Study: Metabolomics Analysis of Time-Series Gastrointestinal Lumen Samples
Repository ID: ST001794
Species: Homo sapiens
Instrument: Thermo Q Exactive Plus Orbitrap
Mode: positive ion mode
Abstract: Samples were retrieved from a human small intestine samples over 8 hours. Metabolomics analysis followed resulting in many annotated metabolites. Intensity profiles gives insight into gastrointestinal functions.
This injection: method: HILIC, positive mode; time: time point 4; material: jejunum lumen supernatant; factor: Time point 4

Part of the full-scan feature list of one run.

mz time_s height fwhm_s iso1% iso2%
528.319 351 8.4e5 3 33 -
478.294 352 2.6e6 2 25 -
130.098 352 7.2e5 2 - -
220.120 352 2.4e5 3 - -
208.097 352 2.4e5 4 - -
232.155 352 7.1e5 3 10 -
260.161 352 4.7e5 2 - -
628.315 352 3.5e5 2 27 -
498.290 353 4.6e5 2 34 -
100.051 353 3.1e5 3 - -
480.279 353 3.0e5 3 38 -
476.277 353 4.5e5 2 17 -
85.132 353 3.3e5 6 - -
127.123 353 2.6e5 4 - -
591.369 354 5.4e5 2 27 -
112.087 354 3.5e5 3 - -
70.065 354 3.4e5 3 - -
392.255 354 2.3e5 2 - -
554.393 355 2.1e6 3 34 7
500.287 355 1.9e6 2 24 6
560.346 355 1.2e6 3 35 9
505.242 355 7.2e5 2 26 -
177.055 355 4.3e5 25 - -
612.446 355 3.8e5 3 50 -
180.102 355 3.8e5 3 - -
313.155 355 3.3e5 2 21 -
576.375 355 3.1e5 2 33 -
79.021 355 3.0e5 27 - -
618.399 355 2.5e5 3 38 -
285.186 355 2.5e5 2 - -
166.073 355 6.6e5 3 - -
263.077 355 3.4e5 5 - -
298.115 355 2.4e6 3 11 -
402.309 355 2.0e6 3 21 -
146.981 355 1.0e6 2 - -
60.045 355 8.5e5 6 - -
366.237 355 7.1e5 2 22 -
687.503 355 3.8e5 2 39 -
414.198 355 3.0e5 2 - -
388.293 356 4.9e5 3 25 -
389.313 356 4.8e5 3 29 -
478.248 356 3.6e5 2 - -
382.212 356 2.6e5 2 - -
441.308 356 4.0e5 4 23 -
277.119 356 2.3e5 3 - -
146.981 357 1.0e6 19 - -
102.128 357 9.5e5 11 - -
163.133 357 9.4e5 17 - -
241.204 357 8.6e5 2 46 -
74.097 358 1.8e6 6 - -
214.151 358 3.4e5 3 - -
60.045 359 9.5e5 5 - -
88.112 359 7.6e5 6 - -
189.160 359 2.7e5 3 - -
352.167 359 9.5e5 3 25 -
112.051 359 8.0e5 2 - -
511.376 360 1.0e6 2 35 -
430.296 360 8.9e5 4 26 -
488.299 360 7.8e5 2 31 -
140.156 360 2.9e5 3 - -
514.285 361 1.6e6 2 29 -
448.307 361 1.2e6 3 28 -
483.344 361 7.8e5 3 30 -
500.345 361 7.3e5 2 30 -
572.272 361 4.5e5 2 32 -
84.081 361 3.8e5 15 - -
510.355 361 2.7e5 3 25 -
570.365 361 2.6e5 2 - -
524.371 361 2.3e5 4 16 -
531.311 361 1.5e6 2 30 -
440.232 361 4.4e5 2 - -
696.418 361 2.6e5 2 - -
701.374 361 2.5e5 1 - -
88.112 362 7.9e5 2 - -
74.060 362 4.7e5 3 - -
252.035 362 2.4e5 8 - -
118.066 362 2.2e6 3 12 -
214.071 362 2.8e5 32 - -
74.097 363 2.0e6 2 - -
118.087 363 7.4e5 5 - -
625.178 363 4.9e5 2 31 -
214.150 363 4.4e5 4 - -
647.160 363 2.7e5 2 - -
528.300 363 2.3e5 3 - -
220.097 364 7.7e5 4 17 -
88.112 364 7.7e5 5 - -
434.203 364 2.5e5 2 - -
135.102 364 4.6e5 16 - -
264.146 364 3.4e5 3 - -
113.071 364 3.3e5 3 - -
77.039 365 1.6e6 31 7 -
430.296 365 1.6e6 2 31 -
147.077 365 7.4e5 3 - -
196.098 365 7.4e5 6 13 -
140.071 365 6.9e5 4 - -
304.188 365 3.6e5 2 - -
545.291 365 3.0e5 2 - -
461.200 365 3.0e5 2 11 -
214.144 365 2.7e5 5 9 -
310.177 365 2.6e6 3 14 1
83.061 365 2.2e6 5 - -
528.264 365 1.0e6 2 36 -
309.157 365 8.0e5 3 19 -
323.172 365 7.5e5 3 16 -
214.147 365 6.3e5 14 13 -
510.271 365 6.2e5 2 28 13
287.101 365 5.9e5 3 7 -
392.133 365 5.0e5 2 20 -
130.050 365 3.4e5 3 - -
452.278 365 2.7e5 3 - -
370.151 366 1.5e6 2 21 -
208.097 366 4.9e5 5 - -
438.271 366 2.4e5 2 18 -
74.097 366 2.4e6 6 - -
168.102 366 3.4e5 4 - -
508.256 366 2.7e5 2 - -
415.293 366 1.1e6 2 19 -
118.087 366 9.0e5 5 7 -
492.188 366 8.8e5 3 34 -
111.092 366 5.4e5 30 - -
520.219 366 3.9e5 4 34 -
497.143 366 2.8e5 3 40 -
437.275 366 2.7e5 2 - -
182.068 366 2.6e5 2 - -
60.045 367 7.4e5 10 - -
235.120 367 7.6e5 3 - -
112.051 367 7.3e5 3 - -
114.092 367 3.0e5 13 - -
138.055 367 3.0e5 3 - -
118.065 368 2.6e6 5 - -
102.128 368 8.0e5 2 - -
88.112 368 7.3e5 8 - -
484.292 368 5.9e5 3 26 -
282.146 368 4.4e5 3 - -
259.148 368 4.1e5 36 - -
436.219 368 2.3e5 3 - -
111.092 369 5.9e5 2 - -
170.097 369 2.5e5 37 - -
547.343 369 1.9e6 2 37 -
530.316 369 9.6e5 2 29 -
161.093 369 9.3e5 3 - -
546.331 369 5.7e5 3 - -
512.306 369 5.3e5 2 36 -
369.119 369 5.3e5 23 - -
257.187 369 4.8e5 3 23 -
144.066 369 3.6e5 3 - -
494.295 369 3.0e5 2 41 -
552.298 369 2.6e5 2 - -
476.284 369 2.2e5 2 - -
533.327 370 2.3e6 2 31 -
516.300 370 1.1e6 2 25 -
498.290 370 5.5e5 2 32 -
414.177 370 3.9e5 17 24 -
480.279 370 3.0e5 3 35 -
115.123 370 2.9e5 28 - -
538.283 370 2.8e5 2 - -
561.358 370 2.6e5 2 - -
144.983 370 1.9e6 4 - -
214.035 370 5.8e5 12 - -
376.236 370 5.3e5 3 22 -
423.204 370 5.2e5 2 29 -
340.164 370 4.8e5 3 21 -
113.108 370 3.9e5 23 - -
314.093 370 3.2e5 3 - -
301.156 370 3.1e5 2 - -
273.145 370 3.0e5 4 - -
635.357 370 2.9e5 2 34 -
159.092 370 2.4e5 3 - -
356.138 371 2.3e5 3 - -
256.119 371 2.3e5 3 - -
625.178 371 6.8e5 3 32 -
647.160 371 2.7e5 3 - -
83.061 372 2.0e6 3 - -
111.092 372 6.8e5 3 - -
106.087 372 6.5e5 4 - -
309.182 372 2.6e5 4 - -
303.240 373 1.3e6 4 13 -
420.188 373 1.0e6 2 22 -
289.224 373 7.5e5 4 - -
267.169 373 6.2e5 4 18 -
425.143 373 3.2e5 2 - -
144.983 373 2.0e6 3 - -
489.366 373 1.3e6 3 22 -
414.302 373 1.2e6 3 30 -
235.130 373 7.6e5 2 - -
86.097 373 7.2e5 3 5 -
482.313 373 4.0e5 3 - -
512.269 373 3.7e5 3 25 -
61.295 373 3.3e5 4 - -
611.346 373 2.8e5 3 - -
342.240 373 2.8e5 7 - -
464.302 373 2.5e5 3 - -
246.184 373 2.4e5 4 - -
61.296 373 2.3e5 4 - -
509.335 374 5.5e5 2 30 -
457.243 374 2.7e5 2 - -
435.261 374 1.6e6 3 19 -
118.087 374 1.1e6 8 - -
160.097 374 9.4e5 3 8 -
102.128 374 8.4e5 7 - -
